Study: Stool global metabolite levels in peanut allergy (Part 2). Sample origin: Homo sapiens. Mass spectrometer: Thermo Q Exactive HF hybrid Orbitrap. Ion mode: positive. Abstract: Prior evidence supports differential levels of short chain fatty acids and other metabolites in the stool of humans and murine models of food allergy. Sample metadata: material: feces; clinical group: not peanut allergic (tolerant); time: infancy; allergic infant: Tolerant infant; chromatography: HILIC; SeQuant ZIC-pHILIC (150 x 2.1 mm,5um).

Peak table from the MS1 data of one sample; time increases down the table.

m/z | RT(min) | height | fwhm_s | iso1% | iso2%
214.0821 | 8.53 | 1.2e5 | 15 | - | -
256.1168 | 8.56 | 3.4e5 | 17 | - | -
379.1879 | 8.56 | 2.2e5 | 17 | - | -
145.0976 | 8.56 | 2.1e5 | 13 | - | -
178.1080 | 8.56 | 2.0e5 | 14 | - | -
244.0939 | 8.58 | 3.5e5 | 15 | - | -
265.0920 | 8.58 | 2.8e5 | 17 | - | -
154.0162 | 8.58 | 1.5e5 | 10 | - | -
209.0932 | 8.58 | 1.3e5 | 12 | - | -
294.1828 | 8.58 | 1.2e5 | 15 | - | -
245.1602 | 8.61 | 6.0e5 | 18 | - | -
217.0828 | 8.61 | 2.3e5 | 6 | - | -
343.1519 | 8.61 | 1.4e5 | 19 | - | -
286.1382 | 8.61 | 1.4e5 | 24 | - | -
231.1330 | 8.61 | 1.3e5 | 26 | - | -
275.1225 | 8.63 | 4.4e5 | 26 | - | -
331.2324 | 8.63 | 3.9e5 | 28 | 15 | -
227.1029 | 8.63 | 3.8e5 | 10 | - | -
335.1084 | 8.63 | 3.4e5 | 16 | - | -
175.0871 | 8.63 | 3.1e5 | 19 | - | -
272.1228 | 8.63 | 3.1e5 | 49 | - | -
203.1032 | 8.63 | 3.0e5 | 24 | - | -
156.0773 | 8.63 | 2.3e5 | 16 | - | -
379.1920 | 8.63 | 2.2e5 | 16 | - | -
166.1211 | 8.63 | 2.1e5 | 24 | - | -
198.0881 | 8.63 | 1.7e5 | 9 | - | -
130.0502 | 8.63 | 1.7e5 | 9 | - | -
112.0511 | 8.63 | 1.5e5 | 16 | - | -
262.1048 | 8.63 | 1.3e5 | 12 | - | -
294.1796 | 8.63 | 1.3e5 | 25 | - | -
228.0872 | 8.66 | 7.0e5 | 13 | 10 | -
335.1117 | 8.66 | 4.4e5 | 12 | - | -
331.2355 | 8.66 | 3.0e5 | 32 | 20 | -
265.0896 | 8.66 | 2.5e5 | 16 | - | -
101.0716 | 8.66 | 2.0e5 | 17 | - | -
182.0679 | 8.66 | 2.0e5 | 10 | - | -
426.2004 | 8.66 | 1.7e5 | 14 | - | -
207.1055 | 8.66 | 1.6e5 | 19 | - | -
144.0661 | 8.66 | 1.5e5 | 18 | - | -
185.0643 | 8.66 | 1.3e5 | 16 | - | -
231.1351 | 8.66 | 1.2e5 | 19 | - | -
168.0661 | 8.69 | 6.5e5 | 19 | - | -
275.1248 | 8.69 | 4.5e5 | 26 | - | -
267.1100 | 8.69 | 3.4e5 | 14 | - | -
213.0989 | 8.69 | 3.3e5 | 15 | - | -
449.1648 | 8.69 | 3.2e5 | 15 | - | -
213.0864 | 8.69 | 2.0e5 | 27 | - | -
173.1165 | 8.69 | 2.0e5 | 27 | - | -
206.1396 | 8.69 | 1.8e5 | 9 | - | -
232.1002 | 8.69 | 1.6e5 | 16 | - | -
205.0909 | 8.69 | 1.4e5 | 12 | - | -
288.0881 | 8.69 | 1.3e5 | 12 | - | -
127.5522 | 8.69 | 1.1e5 | 15 | - | -
139.0184 | 8.71 | 2.1e5 | 19 | - | -
150.0590 | 8.73 | 2.1e5 | 5 | - | -
205.1372 | 8.73 | 1.6e5 | 13 | - | -
218.1397 | 8.73 | 1.5e5 | 10 | - | -
182.0681 | 8.73 | 1.4e5 | 11 | - | -
603.2855 | 8.73 | 1.2e5 | 19 | - | -
172.0722 | 8.73 | 1.2e5 | 7 | - | -
224.1120 | 8.75 | 5.1e5 | 15 | 24 | -
267.1076 | 8.75 | 4.7e5 | 12 | - | -
227.1035 | 8.75 | 3.4e5 | 17 | - | -
447.2139 | 8.75 | 2.8e5 | 36 | 19 | -
449.1696 | 8.75 | 2.7e5 | 14 | - | -
274.1385 | 8.75 | 2.4e5 | 16 | - | -
449.2342 | 8.75 | 2.1e5 | 21 | 37 | -
247.0778 | 8.75 | 1.8e5 | 26 | - | -
231.1183 | 8.75 | 1.7e5 | 4 | - | -
152.0710 | 8.75 | 1.6e5 | 10 | - | -
175.1163 | 8.75 | 1.6e5 | 16 | - | -
191.0864 | 8.75 | 1.5e5 | 10 | - | -
253.0809 | 8.75 | 1.4e5 | 13 | - | -
171.1496 | 8.75 | 1.3e5 | 15 | - | -
257.1313 | 8.75 | 1.3e5 | 14 | - | -
423.2135 | 8.75 | 1.3e5 | 21 | - | -
117.0918 | 8.75 | 1.2e5 | 20 | - | -
225.1188 | 8.78 | 7.2e5 | 14 | 14 | -
202.0827 | 8.78 | 6.5e5 | 17 | - | -
81.0454 | 8.78 | 5.3e5 | 12 | - | -
236.1137 | 8.78 | 5.1e5 | 15 | - | -
213.0876 | 8.78 | 4.3e5 | 14 | - | -
225.0979 | 8.78 | 3.3e5 | 16 | - | -
242.1245 | 8.78 | 3.0e5 | 15 | - | -
447.2184 | 8.78 | 2.6e5 | 24 | 21 | -
247.0800 | 8.78 | 2.1e5 | 22 | - | -
221.1123 | 8.78 | 2.0e5 | 25 | - | -
207.0867 | 8.78 | 1.8e5 | 14 | - | -
216.0761 | 8.78 | 1.8e5 | 5 | - | -
259.1301 | 8.78 | 1.4e5 | 21 | - | -
621.2979 | 8.78 | 1.4e5 | 13 | - | -
241.1082 | 8.78 | 1.3e5 | 12 | - | -
198.1971 | 8.80 | 2.2e5 | 14 | - | -
122.0719 | 8.80 | 1.4e5 | 12 | - | -
280.1401 | 8.83 | 6.0e5 | 14 | - | -
225.0967 | 8.83 | 4.0e5 | 21 | - | -
294.1196 | 8.83 | 2.6e5 | 15 | - | -
449.2295 | 8.83 | 2.3e5 | 21 | 35 | -
127.0243 | 8.83 | 1.8e5 | 16 | - | -
241.1061 | 8.83 | 1.4e5 | 14 | - | -
